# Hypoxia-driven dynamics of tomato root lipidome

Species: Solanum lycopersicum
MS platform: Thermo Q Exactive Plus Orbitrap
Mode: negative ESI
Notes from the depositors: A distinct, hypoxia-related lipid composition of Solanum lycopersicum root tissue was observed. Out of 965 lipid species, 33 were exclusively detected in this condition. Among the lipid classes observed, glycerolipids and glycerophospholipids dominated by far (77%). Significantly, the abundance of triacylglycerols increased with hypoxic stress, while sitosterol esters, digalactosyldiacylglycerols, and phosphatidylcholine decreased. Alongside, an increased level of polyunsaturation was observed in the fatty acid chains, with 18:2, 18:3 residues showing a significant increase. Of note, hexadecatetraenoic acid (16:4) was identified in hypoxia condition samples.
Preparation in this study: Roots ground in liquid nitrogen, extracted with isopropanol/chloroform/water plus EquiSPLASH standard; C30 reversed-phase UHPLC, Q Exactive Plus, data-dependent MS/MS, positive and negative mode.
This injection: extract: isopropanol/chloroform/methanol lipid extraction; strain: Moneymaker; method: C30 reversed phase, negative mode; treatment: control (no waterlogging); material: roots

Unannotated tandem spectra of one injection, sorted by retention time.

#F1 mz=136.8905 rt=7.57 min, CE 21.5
m_z = [72.0631, 93.0329, 136.8905]
abundance = [123, 756, 10000]

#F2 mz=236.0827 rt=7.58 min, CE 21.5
m_z = [59.9716, 72.9475, 91.9304, 103.9187, 119.9935, 174.0086, 176.0244, 178.0399, 190.9276, 197.0352, 236.0852]
abundance = [1361, 1251, 1812, 4718, 1244, 3542, 10000, 9958, 1632, 1366, 2340]

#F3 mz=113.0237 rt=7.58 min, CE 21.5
m_z = [68.9942]
abundance = [10000]

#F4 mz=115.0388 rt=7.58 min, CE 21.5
m_z = [68.9942, 97.9300, 99.9244]
abundance = [1313, 927, 10000]

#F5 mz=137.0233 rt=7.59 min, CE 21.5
m_z = [63.9050, 63.9837, 93.0330, 137.0233]
abundance = [1227, 1051, 6266, 10000]

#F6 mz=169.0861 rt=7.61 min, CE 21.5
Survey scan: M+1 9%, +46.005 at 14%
m_z = [56.0171, 70.8942, 71.0488, 97.0646, 103.0147, 123.0801, 125.0595, 125.0959, 134.8643, 141.0911, 169.0861]
abundance = [262, 1582, 1194, 648, 290, 284, 867, 10000, 375, 346, 4280]

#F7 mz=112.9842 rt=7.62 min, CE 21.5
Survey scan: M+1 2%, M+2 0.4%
m_z = [68.9942, 112.9842]
abundance = [10000, 983]

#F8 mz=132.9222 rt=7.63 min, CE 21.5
m_z = [100.9321, 115.9193, 116.9194, 132.9221]
abundance = [878, 10000, 418, 1917]

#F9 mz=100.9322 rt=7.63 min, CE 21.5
m_z = [99.9243, 100.9019, 100.9246, 100.9321, 100.9654]
abundance = [2732, 76, 2382, 10000, 81]

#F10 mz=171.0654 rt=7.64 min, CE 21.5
m_z = [59.0123, 100.8687, 109.0649, 111.0798, 127.0751, 127.1116, 171.0657]
abundance = [1115, 668, 878, 725, 10000, 1542, 3218]

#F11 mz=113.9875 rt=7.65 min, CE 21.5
m_z = [68.9943, 69.9976, 71.0658, 93.0363, 97.9299, 99.9345, 113.9877]
abundance = [10000, 8450, 1020, 205, 3463, 224, 1645]

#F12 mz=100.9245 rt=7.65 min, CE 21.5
m_z = [99.9243, 100.9025, 100.9246, 100.9321, 100.9656, 101.0230]
abundance = [3040, 85, 2598, 10000, 61, 57]

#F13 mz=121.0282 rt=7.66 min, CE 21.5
m_z = [69.8948, 69.8989, 90.0144, 94.0284, 121.0282]
abundance = [371, 1680, 176, 406, 10000]

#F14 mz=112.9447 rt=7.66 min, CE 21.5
m_z = [68.9943]
abundance = [10000]

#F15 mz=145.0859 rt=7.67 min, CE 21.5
m_z = [83.0486, 99.9243, 100.9322, 101.0593, 101.9323, 115.9194, 116.9193, 116.9272]
abundance = [323, 592, 7026, 249, 845, 10000, 1149, 415]

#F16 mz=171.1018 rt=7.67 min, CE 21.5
m_z = [71.0675, 71.0725, 71.0757, 111.0802, 127.0752, 127.1121, 171.1017]
abundance = [1963, 1461, 1302, 950, 10000, 1262, 6118]

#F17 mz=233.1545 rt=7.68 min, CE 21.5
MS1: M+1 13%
m_z = [83.0485, 159.0646, 188.9423, 233.1542]
abundance = [153, 120, 148, 10000]

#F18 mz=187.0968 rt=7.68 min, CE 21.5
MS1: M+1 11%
m_z = [99.9245, 113.9251, 115.9195, 116.9274, 125.0959, 126.0990, 142.8971, 143.8976, 158.8920, 159.8925, 169.0860, 187.0969]
abundance = [145, 166, 158, 191, 4709, 281, 410, 624, 924, 804, 209, 10000]

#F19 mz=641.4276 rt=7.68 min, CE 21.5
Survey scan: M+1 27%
m_z = [158.9745, 173.0807, 184.7877, 186.8800, 187.0961, 192.8200, 233.1077, 403.1977, 471.3357, 485.3470, 499.3623, 641.4273]
abundance = [439, 335, 175, 161, 208, 175, 175, 677, 696, 861, 792, 10000]

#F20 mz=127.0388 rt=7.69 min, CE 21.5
m_z = [56.7299, 58.2344, 70.4283, 70.4325, 72.1999, 73.8242, 83.0487, 127.0387]
abundance = [1881, 1824, 5322, 9668, 2017, 2214, 10000, 3972]

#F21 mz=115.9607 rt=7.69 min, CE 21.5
m_z = [70.0558, 99.9243]
abundance = [1683, 10000]

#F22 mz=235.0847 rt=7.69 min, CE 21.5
m_z = [90.9318, 103.9186, 104.0863, 131.1297, 145.0154, 148.9216, 199.8510]
abundance = [5816, 3880, 3186, 3334, 10000, 3093, 3971]

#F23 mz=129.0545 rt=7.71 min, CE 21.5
m_z = [51.0636, 84.9835, 85.0279, 99.9245, 101.0228, 129.0542]
abundance = [1881, 4060, 6812, 10000, 2786, 5322]

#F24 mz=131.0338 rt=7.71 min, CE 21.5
m_z = [85.0643, 87.0437, 98.9376, 99.9242, 113.0229, 113.9249, 121.0754, 131.0334]
abundance = [1554, 2747, 622, 3037, 475, 10000, 315, 1486]

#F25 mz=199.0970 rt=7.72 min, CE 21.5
m_z = [71.0664, 71.0719, 71.0754, 96.9246, 97.9304, 99.9242, 108.9246, 110.9418, 137.0605, 142.9423, 152.9149, 154.8943, 155.1064, 155.8916, 156.8940, 166.8897, 182.8596, 199.0964]
abundance = [2078, 4214, 2767, 2888, 1461, 3580, 1528, 1896, 1178, 1136, 2735, 2096, 8874, 1805, 4920, 3029, 2570, 10000]

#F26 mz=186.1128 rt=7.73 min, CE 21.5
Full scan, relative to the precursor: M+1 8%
m_z = [66.0896, 84.0743, 85.0045, 99.9242, 125.0959, 127.8889, 139.8880, 141.9035, 142.0944, 142.8971, 158.8919, 186.1127]
abundance = [223, 219, 216, 288, 6250, 324, 508, 353, 293, 690, 1046, 10000]

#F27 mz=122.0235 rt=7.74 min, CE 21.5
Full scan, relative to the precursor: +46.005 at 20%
m_z = [58.9987, 70.9223, 70.9267, 94.0284, 122.0233]
abundance = [428, 866, 2195, 2993, 10000]

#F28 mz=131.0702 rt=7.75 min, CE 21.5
m_z = [68.9139, 74.8811, 77.9231, 85.0647, 87.0435, 99.9245, 113.0229, 113.9249, 131.0701]
abundance = [10000, 410, 402, 894, 3101, 2546, 366, 8062, 2010]

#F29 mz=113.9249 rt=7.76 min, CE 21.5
m_z = [68.9943, 69.9976, 70.9621, 97.9300, 113.9249]
abundance = [3271, 2810, 495, 1247, 10000]

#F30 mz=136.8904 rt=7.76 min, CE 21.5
m_z = [76.9792, 93.0331, 136.8905]
abundance = [159, 1313, 10000]
